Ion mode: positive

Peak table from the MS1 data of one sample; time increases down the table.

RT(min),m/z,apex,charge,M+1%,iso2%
28.31,359.076,1.3e4,-,-,-
28.31,609.299,9.7e3,-,-,-
28.31,188.019,6.6e3,-,-,-
28.35,344.149,4.3e4,-,-,-
28.35,376.034,2.8e4,-,-,-
28.35,892.336,1.9e4,-,-,-
28.35,892.963,1.6e4,-,-,-
28.35,609.264,1.6e4,-,-,-
28.35,394.316,9.4e3,-,-,-
28.43,1019.812,2.4e4,-,-,-
28.46,378.030,2.4e4,-,-,-
28.46,224.185,1.7e4,-,-,-
28.46,143.118,7.2e3,-,-,-
28.46,378.042,6.9e3,-,-,-
28.50,724.789,3.3e4,-,-,-
28.50,280.248,6.3e3,-,-,-
28.53,1427.652,3.7e4,-,-,-
28.53,612.208,1.5e4,-,-,-
28.53,610.211,1.2e4,-,-,-
28.57,377.041,4.0e4,-,-,-
28.57,142.097,3.2e4,-,-,-
28.61,503.336,1.7e4,-,-,-
28.61,607.265,7.0e3,-,-,-
28.66,1145.536,2.9e4,1,80,-
28.66,679.368,2.4e4,-,-,-
28.66,1013.494,2.4e4,-,-,-
28.66,1175.548,2.1e4,-,-,-
28.66,1495.714,1.6e4,-,-,-
28.70,266.232,3.9e4,-,-,-
28.70,960.516,2.5e4,-,-,-
28.70,649.338,1.3e4,-,-,-
28.74,440.360,3.3e4,-,-,-
28.74,569.758,3.0e4,-,-,-
28.77,376.031,1.7e4,-,-,-
28.77,376.042,1.7e4,-,-,-
28.81,377.041,3.3e4,-,-,-
28.81,391.284,9.5e3,-,-,-
28.81,198.185,7.4e3,-,-,-
28.90,1175.546,3.8e4,-,-,-
28.90,249.206,1.8e4,-,-,-
29.00,607.129,3.3e4,-,-,-
29.00,810.433,1.0e4,-,-,-
29.00,1123.677,7.9e3,-,-,-
29.04,807.379,4.2e4,1,44,-
29.04,986.459,4.1e4,1,61,-
29.04,969.432,3.8e4,1,42,-
29.04,609.262,1.5e4,-,-,-
29.07,377.041,4.2e4,1,16,-
29.07,810.899,1.9e4,-,-,-
29.07,304.636,5.9e3,-,-,-
29.16,376.043,1.6e4,-,-,-
29.20,1019.810,6.6e3,-,-,-
29.20,189.018,6.2e3,-,-,-
29.23,394.310,9.0e3,-,-,-
29.27,347.076,2.4e4,-,-,-
29.30,249.206,1.7e4,-,-,-
29.30,1495.718,1.2e4,-,-,-
29.30,361.091,6.0e3,-,-,-
29.30,235.184,4.2e3,-,-,-
29.35,379.038,3.2e4,-,-,-
29.35,224.185,1.8e4,-,-,-
29.35,188.019,1.0e4,-,-,-
29.35,607.264,8.7e3,-,-,-
29.35,810.448,6.1e3,-,-,-
29.35,266.228,4.4e3,-,-,-
29.38,609.263,1.3e4,-,-,-
29.38,540.599,6.6e3,-,-,-
29.42,809.378,1.1e4,-,-,-
29.42,143.118,7.4e3,-,-,-
29.46,236.184,3.0e4,-,-,-
29.46,391.284,8.5e3,-,-,-
29.46,714.550,5.3e3,-,-,-
29.49,470.357,1.6e4,-,-,-
29.49,394.319,1.1e4,-,-,-
29.49,415.197,7.2e3,-,-,-
29.53,609.262,1.5e4,-,-,-
29.53,1088.073,1.1e4,-,-,-
29.53,553.260,9.6e3,-,-,-
29.58,377.041,4.0e4,-,-,-
29.61,266.232,3.3e4,-,-,-
29.61,236.184,3.2e4,-,-,-
29.64,349.578,2.7e4,-,-,-
29.64,394.315,9.0e3,-,-,-
29.70,975.534,1.3e4,-,-,-
29.70,198.185,9.1e3,-,-,-
29.74,266.232,3.6e4,-,-,-
29.74,235.165,5.2e3,-,-,-
29.77,142.097,3.0e4,-,-,-
29.82,633.399,4.0e4,-,-,-
29.82,503.737,2.4e4,-,-,-
29.82,1155.840,1.8e4,3,213,-
29.82,198.185,9.1e3,-,-,-
29.85,382.029,1.3e4,-,-,-
29.85,1103.701,1.0e4,-,-,-
29.85,304.641,9.4e3,-,-,-
29.85,304.636,6.1e3,-,-,-
29.89,188.019,7.8e3,-,-,-
29.89,540.600,5.7e3,-,-,-
29.92,1294.602,1.8e4,-,-,-
29.92,932.473,8.6e3,-,-,-
29.96,280.248,1.0e4,-,-,-
30.00,1088.074,2.5e4,-,-,-
30.05,932.923,1.7e4,-,-,-
30.05,933.067,1.3e4,-,-,-
30.05,188.019,8.1e3,-,-,-
30.05,553.596,6.9e3,-,-,-
30.09,377.041,4.0e4,1,11,-
30.13,1087.741,3.5e4,-,-,-
30.13,932.351,3.2e4,-,-,-
30.13,142.097,2.5e4,-,-,-
30.13,415.197,8.7e3,-,-,-
30.13,811.436,7.0e3,-,-,-
30.13,932.443,4.1e3,-,-,-
30.17,932.780,4.0e4,-,-,-
30.17,932.637,3.6e4,-,-,-
30.17,1087.572,2.4e4,3,110,-
30.17,376.029,2.1e4,-,-,-
30.17,932.207,2.0e4,-,-,-
30.21,236.184,3.2e4,-,-,-
30.21,1088.242,2.0e4,-,-,-
30.21,609.263,1.6e4,-,-,-
30.21,1139.649,8.3e3,-,-,-
30.21,143.118,5.7e3,-,-,-
30.21,540.600,5.2e3,-,-,-
30.24,932.494,4.1e4,-,-,-
30.24,469.353,2.9e4,-,-,-
30.30,266.232,3.4e4,-,-,-
30.30,699.155,3.3e4,-,-,-
30.30,1087.407,1.4e4,1,74,-
30.34,740.521,6.0e3,-,-,-
30.37,394.315,7.7e3,-,-,-
30.37,1124.680,7.3e3,-,-,-
30.37,540.620,5.9e3,-,-,-
30.37,347.076,5.8e3,-,-,-
30.41,198.185,7.6e3,-,-,-
30.41,143.118,6.8e3,-,-,-
30.41,359.076,6.2e3,-,-,-
30.44,517.717,4.2e4,2,51,-
30.44,955.453,3.7e4,1,45,-
30.44,807.956,2.1e4,-,-,-
30.44,807.788,1.1e4,-,-,-
30.44,810.935,8.2e3,-,-,-
30.48,376.042,2.0e4,-,-,-
30.48,972.429,1.2e4,-,-,-
30.48,972.457,9.6e3,1,68,-
30.53,142.097,2.9e4,-,-,-
30.53,810.900,2.3e4,-,-,-
30.53,793.383,7.9e3,-,-,-
30.53,439.365,5.6e3,-,-,-
30.56,1495.717,1.5e4,-,-,-
30.56,304.638,7.9e3,-,-,-
30.60,812.416,8.6e3,-,-,-
30.60,439.345,7.8e3,-,-,-
30.63,394.309,8.4e3,-,-,-
30.63,973.431,8.2e3,-,-,-
30.66,810.447,5.5e3,-,-,-
30.78,236.184,3.5e4,-,-,-
30.78,266.232,3.0e4,-,-,-
30.78,810.399,2.1e4,-,-,-
30.78,235.165,6.2e3,-,-,-
30.78,189.018,5.3e3,-,-,-
30.82,376.029,1.8e4,-,-,-
30.82,188.019,8.7e3,-,-,-
30.87,692.964,1.1e4,-,-,-
30.87,808.276,8.6e3,-,-,-
30.87,570.324,7.9e3,-,-,-
30.91,808.458,4.2e4,-,-,-
30.91,807.623,2.4e4,-,-,-
30.91,807.752,7.2e3,-,-,-
30.94,551.351,1.0e4,-,-,-
30.94,359.750,1.0e4,-,-,-
30.94,304.641,9.7e3,-,-,-
30.98,968.945,2.2e4,-,-,-
30.98,970.149,2.1e4,-,-,-
30.98,376.042,1.6e4,-,-,-
30.98,807.942,1.6e4,-,-,-
30.98,1211.682,1.5e4,-,-,-
30.98,969.324,1.4e4,-,-,-
30.98,415.197,1.0e4,-,-,-
30.98,379.031,4.7e3,-,-,-
31.01,808.625,2.6e4,-,-,-
31.01,808.792,1.7e4,-,-,-
31.05,969.948,2.9e4,-,-,-
31.05,609.263,1.8e4,-,-,-
31.05,808.109,1.6e4,-,-,-
31.05,539.617,1.1e4,-,-,-
31.05,969.525,1.1e4,-,-,-
31.05,808.086,8.8e3,-,-,-
31.05,810.450,7.9e3,-,-,-
31.05,378.042,7.1e3,-,-,-
31.10,266.232,3.5e4,-,-,-
31.10,811.918,2.8e4,-,-,-
31.10,1012.767,2.6e4,-,-,-
31.10,810.433,1.2e4,-,-,-
31.10,609.299,9.9e3,-,-,-
31.10,391.284,9.9e3,-,-,-
31.14,379.038,3.0e4,-,-,-
31.14,1013.569,1.9e4,-,-,-
31.14,844.976,1.3e4,-,-,-
31.14,1211.432,1.2e4,-,-,-
